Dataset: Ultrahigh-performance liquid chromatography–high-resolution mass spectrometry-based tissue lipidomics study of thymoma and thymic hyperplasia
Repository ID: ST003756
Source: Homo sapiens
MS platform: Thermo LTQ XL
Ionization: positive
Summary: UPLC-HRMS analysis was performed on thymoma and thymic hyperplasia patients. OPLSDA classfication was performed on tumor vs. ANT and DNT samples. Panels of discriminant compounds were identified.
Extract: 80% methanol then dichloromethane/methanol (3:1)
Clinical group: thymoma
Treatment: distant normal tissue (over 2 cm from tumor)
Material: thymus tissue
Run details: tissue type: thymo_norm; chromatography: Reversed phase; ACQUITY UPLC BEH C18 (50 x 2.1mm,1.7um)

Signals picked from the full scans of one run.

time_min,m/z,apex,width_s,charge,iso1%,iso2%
2.00,741.637,9.7e3,8,-,-,-
2.00,860.599,7.7e3,25,-,-,-
2.01,742.635,5.9e4,7,1,35,7
2.01,429.278,5.5e4,8,1,13,-
2.01,741.581,4.9e4,6,1,40,7
2.01,505.388,2.8e4,8,2,55,-
2.01,747.589,2.4e4,5,1,35,-
2.01,992.743,2.3e4,7,1,48,18
2.01,763.562,1.1e4,7,1,53,-
2.01,443.266,1.1e4,7,1,24,-
2.01,381.296,1.0e4,5,-,-,-
2.03,489.335,3.4e4,8,1,17,-
2.03,769.669,1.7e4,9,-,-,-
2.03,372.292,1.1e4,7,-,-,-
2.05,104.070,3.2e4,324,-,-,-
2.05,856.567,2.0e4,19,1,60,-
2.05,831.555,1.3e4,13,-,-,-
2.05,196.785,7.3e3,12,-,-,-
2.07,504.405,1.0e4,11,-,-,-
2.07,479.371,7.5e3,8,1,25,-
2.08,948.717,3.4e4,7,1,36,13
2.08,483.375,2.2e4,8,2,62,-
2.08,746.494,9.5e3,22,1,47,-
2.10,524.429,9.3e3,7,-,-,-
2.12,460.268,1.6e4,57,-,-,-
2.14,355.331,3.1e4,6,1,13,-
2.15,904.691,3.6e4,8,1,45,15
2.17,461.362,7.9e3,9,2,48,-
2.23,860.665,4.5e4,7,1,37,16
2.24,125.986,1.2e4,85,-,-,-
2.26,622.442,2.0e4,8,1,30,-
2.28,756.550,1.1e4,9,1,39,-
2.32,816.638,3.9e4,8,1,48,11
2.32,814.520,1.0e4,13,1,53,-
2.37,115.122,4.9e4,66,-,-,-
2.41,145.169,6.4e4,69,-,-,-
2.41,772.613,4.0e4,8,1,36,11
2.43,113.107,4.6e4,60,-,-,-
2.43,764.541,1.1e4,25,-,-,-
2.45,692.483,1.6e4,9,1,35,-
2.45,842.587,7.3e3,22,1,52,-
2.50,728.586,3.7e4,8,1,37,8
2.50,818.515,9.7e3,28,1,41,-
2.52,145.169,6.5e4,44,-,-,-
2.52,932.580,1.1e4,11,1,60,21
2.54,748.547,1.8e4,13,1,51,12
2.56,117.138,4.8e4,122,-,-,-
2.56,792.573,1.5e4,15,-,-,-
2.57,113.107,5.0e4,10,-,-,-
2.57,746.531,4.1e4,14,1,40,5
2.59,684.560,3.1e4,9,1,29,7
2.61,174.160,7.5e4,119,-,-,-
2.63,420.358,1.2e4,10,1,24,-
2.66,852.548,8.9e3,16,1,55,42
2.70,640.534,3.1e4,8,1,32,8
2.70,445.366,1.3e4,16,-,-,-
2.70,283.299,7.4e3,8,-,-,-
2.72,240.268,1.7e4,8,1,11,-
2.72,241.252,8.1e3,9,-,-,-
2.74,516.424,1.3e4,14,-,-,-
2.75,756.551,1.7e4,12,-,-,-
2.75,822.561,1.0e4,51,-,-,-
2.75,930.565,8.3e3,19,-,-,-
2.81,381.277,8.2e3,5,-,-,-
2.81,888.554,7.9e3,13,-,-,-
2.83,596.507,2.4e4,9,1,34,-
2.83,382.286,1.3e4,8,1,22,-
2.86,894.640,8.0e3,17,-,-,-
2.88,383.362,1.4e4,8,1,20,-
2.90,796.545,1.6e4,10,1,51,-
2.90,475.356,9.2e3,10,1,29,-
2.92,132.101,1.0e5,8,-,-,-
2.92,383.398,2.3e4,11,1,19,-
2.92,312.325,2.2e4,8,1,13,-
2.93,118.086,9.6e4,6,-,-,-
2.93,675.675,8.5e4,6,1,32,8
2.93,649.658,3.3e4,8,1,36,7
2.93,355.367,1.0e4,9,1,16,-
2.95,552.481,1.7e4,8,1,33,-
2.95,446.374,1.6e4,11,1,32,-
2.95,427.355,1.2e4,11,1,29,-
2.95,774.543,8.4e3,10,-,-,-
3.01,311.305,1.7e4,8,1,13,-
3.01,746.530,1.5e4,14,1,42,-
3.04,429.335,1.4e4,11,1,26,-
3.04,462.392,7.4e3,10,1,44,-
3.06,474.393,3.2e4,10,1,20,-
3.08,841.639,1.3e4,13,1,47,-
3.08,792.536,7.8e3,21,-,-,-
3.10,121.122,6.0e4,68,-,-,-
3.10,878.645,1.6e4,14,1,45,-
3.10,508.455,1.3e4,9,1,26,-
3.13,114.091,7.9e3,143,-,-,-
3.15,830.551,1.2e4,31,1,47,-
3.15,438.392,8.2e3,12,1,23,-
3.15,212.149,7.5e3,191,-,-,-
3.17,730.499,1.6e4,11,1,35,-
3.19,670.465,1.6e4,13,1,47,9
3.20,800.578,9.0e4,13,-,-,-
3.20,642.434,8.1e3,9,1,45,-
